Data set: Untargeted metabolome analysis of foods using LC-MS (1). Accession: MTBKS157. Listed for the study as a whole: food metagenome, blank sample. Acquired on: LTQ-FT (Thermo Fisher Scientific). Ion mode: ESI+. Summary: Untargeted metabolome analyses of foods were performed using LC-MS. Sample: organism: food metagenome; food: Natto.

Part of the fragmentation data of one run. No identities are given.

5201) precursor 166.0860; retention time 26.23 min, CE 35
[119.9377:999]
[148.8901:95]

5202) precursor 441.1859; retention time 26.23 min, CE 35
[186.0306:45]
[276.0527:999]

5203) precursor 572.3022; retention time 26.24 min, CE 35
[331.1847:999]
[358.2083:57]
[359.1732:93]
[554.3110:698]
[555.3393:88]

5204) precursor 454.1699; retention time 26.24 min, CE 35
[227.0907:133]
[244.1535:718]
[247.0555:84]
[251.1358:70]
[277.0723:70]
[310.0894:56]
[322.2567:68]
[338.3075:88]
[346.9949:155]
[359.2693:62]
[406.2879:50]
[408.3098:61]
[409.2544:87]
[414.4317:47]
[417.1147:55]
[419.2733:51]
[427.3622:126]
[435.3376:403]
[436.3100:376]
[437.2241:83]
[441.7549:52]
[444.8592:999]

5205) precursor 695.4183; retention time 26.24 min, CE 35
[323.1689:124]
[340.3475:193]
[341.3072:175]
[366.3542:61]
[383.3797:60]
[400.3660:64]
[437.3046:924]
[462.7022:61]
[463.3372:396]
[480.3489:999]
[497.3987:874]
[661.1149:43]
[676.4096:47]
[677.4571:349]
[678.3907:185]

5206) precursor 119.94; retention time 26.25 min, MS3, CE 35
[79.1085:152]
[91.1264:174]
[93.0424:999]
[102.9863:185]

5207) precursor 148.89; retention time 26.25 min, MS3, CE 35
[130.8595:999]

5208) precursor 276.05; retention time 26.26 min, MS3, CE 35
[137.9882:122]
[167.8254:438]
[185.9824:999]

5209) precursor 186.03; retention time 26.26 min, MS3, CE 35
[69.6353:68]
[137.9986:331]
[167.9612:999]

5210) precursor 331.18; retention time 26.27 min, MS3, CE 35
[130.0515:234]
[147.0096:967]
[157.0504:78]
[185.0297:313]
[216.1488:58]
[234.1282:731]
[244.1555:232]
[295.1796:113]
[313.1533:999]
[314.2694:180]

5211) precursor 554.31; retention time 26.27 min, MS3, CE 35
[224.0025:134]
[234.1211:49]
[331.1219:999]
[536.3510:92]
[537.3600:140]

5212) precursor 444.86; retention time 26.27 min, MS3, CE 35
[267.2643:259]
[359.9312:297]
[367.5362:110]
[370.7899:422]
[379.5622:579]
[388.2945:151]
[390.7841:49]
[402.5865:622]
[408.2904:182]
[414.2025:999]
[431.4394:387]
[436.2178:699]

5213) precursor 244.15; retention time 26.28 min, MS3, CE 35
[146.9774:999]
[226.2017:251]
[227.0854:598]

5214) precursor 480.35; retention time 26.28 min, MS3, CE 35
[202.4865:45]
[238.2382:68]
[255.1885:689]
[322.9856:85]
[326.2090:381]
[340.4565:43]
[366.1493:241]
[383.2313:120]
[393.2486:115]
[437.2645:965]
[452.2812:45]
[462.5555:840]
[463.3980:999]

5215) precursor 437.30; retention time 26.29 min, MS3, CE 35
[186.1006:109]
[226.0482:185]
[252.1016:84]
[295.2831:229]
[323.1587:861]
[340.2936:999]

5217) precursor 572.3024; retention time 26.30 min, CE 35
[331.1772:999]
[358.1703:44]
[359.2982:55]
[554.3335:678]
[555.3282:78]

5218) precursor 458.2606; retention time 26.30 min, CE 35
[168.9687:54]
[187.0399:999]
[254.0819:43]
[258.1841:693]
[344.3753:62]
[369.1649:110]
[440.2280:286]
[441.3462:43]

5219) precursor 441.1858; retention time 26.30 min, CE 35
[244.1716:779]
[251.7429:122]
[276.0758:925]
[277.2011:255]
[311.1351:125]
[324.3027:109]
[327.3002:129]
[342.2207:161]
[343.4036:87]
[344.3420:85]
[368.2699:84]
[382.3769:205]
[405.3583:92]
[408.2078:85]
[414.4786:176]
[423.3008:235]
[424.3462:606]
[425.4478:262]
[430.8659:93]
[432.6546:999]
[433.4173:243]
[436.4228:134]

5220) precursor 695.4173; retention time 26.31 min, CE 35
[323.1649:111]
[340.2545:222]
[341.3302:121]
[366.2448:70]
[383.2393:69]
[400.3682:60]
[419.2926:44]
[435.3627:48]
[437.3734:874]
[463.2776:459]
[479.4417:156]
[480.3581:999]
[497.3687:927]
[659.2175:51]
[677.4865:276]
[678.4419:172]
[686.1231:49]

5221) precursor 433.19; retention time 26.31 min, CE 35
[247.1005:227]
[284.0966:189]
[302.1520:200]
[369.0577:383]
[387.3452:58]
[397.1011:586]
[414.4758:169]
[415.1809:999]

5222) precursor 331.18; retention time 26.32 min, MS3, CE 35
[129.9704:156]
[146.9984:999]
[157.0097:41]
[185.0414:271]
[216.1653:78]
[234.0946:836]
[244.1578:202]
[295.1915:91]
[313.1257:795]
[314.1925:195]

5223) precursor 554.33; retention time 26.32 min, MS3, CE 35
[196.0936:75]
[224.0892:147]
[234.2242:53]
[313.2642:52]
[331.2386:999]
[390.2191:40]
[408.2344:74]
[536.2522:67]
[537.3128:116]

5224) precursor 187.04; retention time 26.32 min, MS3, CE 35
[69.8805:999]
[140.9494:58]
[168.7957:62]

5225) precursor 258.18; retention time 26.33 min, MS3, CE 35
[140.9983:148]
[168.9559:999]
[187.1268:247]
[240.0556:44]

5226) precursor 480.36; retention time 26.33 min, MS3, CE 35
[255.2640:209]
[323.2870:46]
[326.3023:292]
[340.3437:55]
[350.2179:64]
[383.2143:359]
[393.3316:71]
[437.2797:999]
[462.3643:237]
[463.2903:703]

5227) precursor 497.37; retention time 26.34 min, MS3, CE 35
[268.1815:44]
[303.0670:55]
[323.2787:59]
[340.3962:65]
[341.3760:370]
[400.3062:136]
[437.3563:340]
[461.3586:133]
[463.2227:203]
[479.3459:999]
[480.3847:238]

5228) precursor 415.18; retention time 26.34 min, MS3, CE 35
[229.2080:42]
[247.1165:96]
[284.1660:74]
[369.1695:454]
[397.1440:999]

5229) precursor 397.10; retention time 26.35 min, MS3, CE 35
[229.2790:45]
[351.1941:999]
[352.2356:62]
[369.0839:797]
[379.3141:171]

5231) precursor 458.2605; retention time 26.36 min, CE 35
[187.0658:999]
[254.1271:61]
[258.1349:792]
[369.3042:103]
[440.2171:201]

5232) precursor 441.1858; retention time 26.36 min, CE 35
[186.1330:68]
[230.0813:45]
[244.1249:460]
[276.0716:999]
[277.1159:537]
[423.3229:77]
[424.2314:49]
[432.6895:63]
